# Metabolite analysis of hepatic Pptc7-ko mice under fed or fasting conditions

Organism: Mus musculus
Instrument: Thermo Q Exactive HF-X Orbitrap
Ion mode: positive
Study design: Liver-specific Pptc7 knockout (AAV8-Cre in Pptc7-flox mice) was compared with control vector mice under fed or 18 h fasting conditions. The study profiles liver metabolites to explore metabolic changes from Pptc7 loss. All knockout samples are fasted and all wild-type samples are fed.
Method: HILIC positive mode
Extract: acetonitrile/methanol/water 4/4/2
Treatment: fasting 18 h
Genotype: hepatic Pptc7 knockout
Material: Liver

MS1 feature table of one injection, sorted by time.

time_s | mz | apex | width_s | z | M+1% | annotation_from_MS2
3 | 136.0616 | 1.0e7 | 28 | 1 | 6 | C5H6N5+
3 | 114.0663 | 6.0e6 | 29 | - | - |
3 | 104.9925 | 4.2e6 | 29 | - | - |
4 | 105.0425 | 1.3e7 | 29 | - | - |
5 | 124.0869 | 5.2e6 | 29 | - | - | C6H10N3+
12 | 107.9670 | 3.7e6 | 26 | - | - |
23 | 685.4342 | 3.8e6 | 28 | - | - |
27 | 663.4525 | 3.3e7 | 8 | 1 | 47 | Tris(2,4-di-tert-butylphenyl)phosphate, C42H63O4P [M+H]+
27 | 653.4398 | 1.1e7 | 2 | - | - |
27 | 682.5390 | 9.4e6 | 2 | 1 | 43 | C43H68O5 [M+NH4]+
27 | 698.4976 | 6.3e6 | 2 | 1 | 45 |
27 | 337.2728 | 6.0e6 | 2 | - | - | C21H37O3+
27 | 634.5390 | 4.6e6 | 2 | 1 | 45 |
27 | 681.4748 | 4.1e6 | 2 | - | - |
27 | 872.7674 | 3.8e6 | 2 | 1 | 60 |
28 | 531.2733 | 9.1e6 | 2 | - | - |
28 | 367.1499 | 4.9e7 | 2 | - | - |
28 | 232.1183 | 2.3e7 | 3 | - | - |
28 | 216.1412 | 2.2e7 | 2 | 1 | 12 | C11H22NOS+
28 | 297.1953 | 1.4e7 | 2 | - | - |
28 | 392.2531 | 1.3e7 | 2 | - | - |
28 | 248.1132 | 9.2e6 | 3 | - | - |
28 | 435.2167 | 5.4e6 | 2 | - | - |
28 | 606.4744 | 4.9e6 | 2 | - | - |
28 | 264.0903 | 4.9e6 | 4 | - | - |
28 | 200.1640 | 4.6e6 | 2 | - | - |
28 | 417.2524 | 4.4e6 | 2 | - | - |
28 | 351.1728 | 4.3e6 | 3 | - | - |
29 | 407.3006 | 1.9e7 | 5 | - | - |
29 | 376.2587 | 3.7e9 | 3 | 1 | 23 | C21H34N3O3+
29 | 393.2850 | 1.7e9 | 3 | 1 | 22 |
29 | 773.4919 | 2.8e8 | 3 | 1 | 46 |
29 | 751.5101 | 2.1e8 | 3 | 1 | 48 |
29 | 768.5366 | 1.9e8 | 3 | 1 | 46 |
29 | 789.4653 | 2.8e7 | 3 | 1 | 50 |
29 | 434.3112 | 1.4e7 | 4 | 1 | 26 |
29 | 489.3172 | 7.0e6 | 4 | 1 | 36 |
29 | 375.7802 | 6.7e6 | 3 | - | - |
29 | 239.1173 | 5.8e6 | 2 | - | - |
29 | 323.0876 | 4.8e6 | 3 | - | - |
29 | 291.1920 | 4.4e6 | 3 | - | - |
30 | 398.2403 | 4.6e8 | 4 | 1 | 22 |
30 | 414.2143 | 1.5e8 | 4 | - | - |
30 | 338.3408 | 1.1e8 | 2 | 1 | 21 |
30 | 421.3161 | 2.4e7 | 6 | 1 | 28 |
30 | 485.2886 | 1.1e7 | 2 | - | - | C29H41O6+
30 | 376.7316 | 9.1e6 | 3 | 1 | 21 |
30 | 378.0532 | 7.5e6 | 3 | - | - |
30 | 374.4766 | 7.3e6 | 5 | - | - |
30 | 283.0562 | 6.4e6 | 2 | - | - |
30 | 502.3157 | 5.4e6 | 2 | - | - |
30 | 393.7904 | 4.5e6 | 3 | - | - |
30 | 256.2629 | 9.3e7 | 2 | 1 | 18 |
30 | 352.3202 | 2.9e7 | 2 | - | - |
30 | 336.3251 | 2.5e7 | 2 | 1 | 25 |
30 | 284.2940 | 2.4e7 | 2 | - | - |
30 | 291.9759 | 9.9e6 | 2 | - | - |
30 | 291.2159 | 9.6e6 | 2 | - | - |
30 | 297.2893 | 7.9e6 | 2 | - | - |
30 | 313.1978 | 7.3e6 | 2 | - | - |
30 | 291.2523 | 5.9e6 | 2 | - | - |
30 | 368.3146 | 4.9e6 | 2 | - | - |
30 | 350.3047 | 4.9e6 | 5 | - | - |
30 | 463.3265 | 4.3e6 | 5 | - | - |
30 | 308.2422 | 4.3e6 | 2 | - | - |
31 | 242.1534 | 1.1e8 | 3 | 1 | 17 | C16H20NO+
31 | 846.4404 | 7.9e7 | 3 | 1 | 50 |
31 | 531.2731 | 7.5e7 | 2 | 1 | 37 |
31 | 851.3959 | 1.5e7 | 3 | 1 | 54 |
31 | 424.3622 | 1.4e7 | 2 | 1 | 28 |
31 | 429.3173 | 7.8e6 | 2 | - | - |
31 | 263.1271 | 6.5e6 | 2 | 1 | 14 |
31 | 452.3935 | 5.6e6 | 2 | - | - |
31 | 413.1463 | 4.8e6 | 2 | - | - |
31 | 417.2907 | 4.5e6 | 2 | - | - |
31 | 117.0699 | 4.0e6 | 2 | - | - |
32 | 415.2106 | 1.9e9 | 3 | 1 | 27 |
32 | 432.2370 | 5.7e8 | 3 | 1 | 26 |
32 | 119.0855 | 2.8e8 | 3 | 1 | 10 |
32 | 437.1923 | 1.6e8 | 3 | 1 | 28 |
32 | 281.1377 | 1.1e8 | 3 | 1 | 17 | C15H21O5+
32 | 135.0802 | 9.9e7 | 3 | 1 | 12 | C9H11O+
32 | 453.1663 | 9.5e7 | 3 | 1 | 27 |
32 | 212.0194 | 6.3e7 | 3 | 1 | 8 |
32 | 130.0650 | 2.2e7 | 2 | 1 | 8 |
32 | 397.2000 | 2.1e7 | 3 | - | - | C24H29O5+
32 | 107.0857 | 2.0e7 | 2 | 1 | 11 |
32 | 91.0546 | 1.9e7 | 3 | 1 | 7 |
32 | 295.1170 | 1.6e7 | 3 | 1 | 19 |
32 | 812.4442 | 1.1e7 | 3 | 1 | 51 |
32 | 133.0645 | 9.5e6 | 3 | - | - |
32 | 132.0806 | 8.3e6 | 3 | - | - |
32 | 118.0652 | 7.9e6 | 3 | - | - |
32 | 459.2362 | 7.4e6 | 2 | - | - |
32 | 476.2630 | 7.2e6 | 2 | - | - |
32 | 556.3044 | 6.8e6 | 2 | - | - |
32 | 105.0701 | 6.7e6 | 3 | - | - |
32 | 176.1066 | 6.6e6 | 3 | - | - |
32 | 352.3059 | 5.7e6 | 3 | - | - |
32 | 415.7578 | 5.4e6 | 2 | - | - |
32 | 460.2680 | 5.2e6 | 4 | - | - |
32 | 414.6566 | 4.5e6 | 2 | - | - |
32 | 548.2996 | 4.3e6 | 4 | - | - |
32 | 473.2632 | 4.1e6 | 3 | - | - |
32 | 129.0545 | 4.0e6 | 2 | - | - |
32 | 147.0649 | 4.0e6 | 3 | - | - |
32 | 867.3696 | 3.9e6 | 3 | 1 | 69 |
32 | 229.1406 | 4.7e7 | 2 | 1 | 9 |
32 | 151.0962 | 2.2e7 | 2 | - | - | C6H15O4+
32 | 387.1794 | 1.6e7 | 2 | 1 | 16 |
32 | 404.2060 | 5.5e6 | 2 | - | - |
32 | 446.2523 | 5.2e6 | 4 | 1 | 33 |
32 | 473.3439 | 5.2e6 | 2 | - | - |
32 | 482.4037 | 4.9e6 | 2 | - | - |
32 | 496.4197 | 4.9e6 | 2 | - | - |
33 | 207.1587 | 2.1e8 | 2 | 1 | 11 | C10H23O4+
33 | 224.1852 | 7.2e7 | 2 | 1 | 11 | C10H22O4 [M+NH4]+
33 | 468.3885 | 1.5e7 | 2 | 1 | 26 |
33 | 245.1145 | 8.9e6 | 2 | - | - |
33 | 387.1924 | 8.5e6 | 2 | - | - |
33 | 133.0858 | 7.9e6 | 2 | - | - |
33 | 89.0601 | 7.0e6 | 2 | - | - |
33 | 130.0861 | 5.5e6 | 4 | - | - |
33 | 145.1221 | 3.9e6 | 2 | - | - |
33 | 251.1848 | 2.0e7 | 2 | - | - |
33 | 309.2265 | 1.4e7 | 2 | - | - | C15H33O6+
33 | 512.4149 | 1.3e7 | 2 | - | - |
33 | 228.1954 | 9.4e6 | 3 | - | - | C13H26NO2+
33 | 273.1666 | 9.4e6 | 2 | - | - |
33 | 268.2113 | 5.5e6 | 2 | - | - |
33 | 526.4301 | 4.5e6 | 2 | - | - |
34 | 627.5337 | 2.3e7 | 4 | 1 | 45 |
34 | 257.2219 | 1.6e7 | 2 | - | - | C14H29N2O2+
34 | 337.2729 | 1.6e7 | 2 | 1 | 23 | C21H37O3+
34 | 231.1046 | 1.4e7 | 2 | - | - | C11H19O3S+
34 | 114.0915 | 1.2e7 | 2 | - | - |
34 | 339.2888 | 9.4e6 | 2 | - | - |
34 | 216.1955 | 9.0e6 | 2 | - | - |
34 | 556.4411 | 5.6e6 | 2 | - | - |
34 | 836.5432 | 5.2e6 | 8 | 1 | 46 |
34 | 577.5182 | 4.7e6 | 2 | - | - |
34 | 285.2531 | 4.1e6 | 2 | - | - |
34 | 240.1954 | 3.8e6 | 2 | - | - |
34 | 874.5713 | 3.7e6 | 2 | - | - |
34 | 600.4672 | 3.7e6 | 2 | - | - |
35 | 496.2716 | 1.2e7 | 3 | 1 | 29 | C26H42NO6S+
35 | 464.2824 | 1.1e7 | 2 | 1 | 33 |
35 | 272.2579 | 7.1e6 | 3 | 1 | 17 |
35 | 226.1798 | 6.2e6 | 2 | - | - |
35 | 500.3034 | 3.9e6 | 2 | - | - |
35 | 480.2771 | 2.0e7 | 3 | 1 | 30 |
35 | 514.2826 | 1.5e7 | 2 | 1 | 28 |
35 | 533.3249 | 1.2e7 | 3 | - | - |
35 | 790.5362 | 1.1e7 | 13 | 1 | 53 |
35 | 516.2998 | 1.1e7 | 3 | 1 | 26 |
35 | 331.2043 | 1.1e7 | 3 | 1 | 17 |
35 | 604.3530 | 1.1e7 | 3 | 1 | 29 | C26H54NO14+
35 | 344.2272 | 1.1e7 | 4 | 1 | 15 | C14H30O8 [M+NH4]+
35 | 531.3088 | 1.0e7 | 2 | 1 | 29 |
35 | 462.2664 | 1.0e7 | 3 | - | - |
35 | 388.2532 | 1.0e7 | 4 | 1 | 18 |
35 | 432.2795 | 9.4e6 | 3 | 1 | 21 |
35 | 498.2878 | 8.6e6 | 3 | 1 | 29 |
35 | 300.2011 | 8.6e6 | 5 | 1 | 14 | C12H26O7 [M+NH4]+
35 | 476.3057 | 7.8e6 | 3 | 1 | 21 |
35 | 560.3268 | 7.5e6 | 3 | 1 | 30 |
35 | 283.1746 | 6.4e6 | 5 | 1 | 12 |
36 | 764.5214 | 3.1e7 | 5 | 1 | 47 | PE 38:6, C43H74NO8P [M+H]+
36 | 768.5525 | 1.1e7 | 5 | 1 | 50 |
36 | 648.3790 | 1.1e7 | 3 | 1 | 33 | C28H58NO15+
36 | 692.4052 | 1.0e7 | 4 | 1 | 33 | C30H62NO16+
36 | 740.5211 | 9.2e6 | 4 | 1 | 42 | PE 36:4, C41H74NO8P [M+H]+
36 | 736.4313 | 8.9e6 | 4 | 1 | 37 |
36 | 792.5518 | 8.7e6 | 5 | 1 | 51 |
36 | 520.3319 | 6.4e6 | 4 | 1 | 21 |
36 | 437.2346 | 5.8e6 | 3 | 1 | 18 |
36 | 653.3345 | 5.8e6 | 3 | 1 | 32 |
36 | 609.3082 | 5.1e6 | 3 | 1 | 29 |
36 | 393.2087 | 5.1e6 | 4 | 1 | 19 |
36 | 564.3581 | 4.9e6 | 4 | 1 | 27 |
36 | 481.2610 | 4.7e6 | 3 | - | - |
36 | 525.2873 | 4.3e6 | 3 | 1 | 28 |
36 | 608.3841 | 4.1e6 | 4 | - | - |
36 | 565.2821 | 4.0e6 | 4 | 1 | 29 |
36 | 569.3133 | 4.0e6 | 3 | - | - |
37 | 780.4570 | 6.3e6 | 4 | 1 | 44 |
37 | 716.5211 | 6.3e6 | 4 | 1 | 42 |
37 | 742.5359 | 5.9e6 | 4 | 1 | 45 |
37 | 697.3607 | 5.8e6 | 3 | 1 | 32 |
37 | 741.3867 | 4.7e6 | 4 | 1 | 36 |
37 | 824.4835 | 4.5e6 | 4 | 1 | 34 |
37 | 744.5517 | 3.8e6 | 4 | 1 | 46 |
37 | 239.1485 | 9.5e6 | 6 | 1 | 11 |
37 | 349.1825 | 6.4e6 | 4 | 1 | 17 |
38 | 261.1303 | 1.2e7 | 5 | 1 | 11 |
38 | 321.1302 | 1.2e7 | 5 | 1 | 17 |
38 | 305.1564 | 1.1e7 | 4 | 1 | 13 |
38 | 538.2804 | 5.0e6 | 5 | 1 | 36 |
38 | 437.1926 | 2.5e7 | 6 | 1 | 29 |
38 | 473.2635 | 4.0e6 | 6 | - | - |
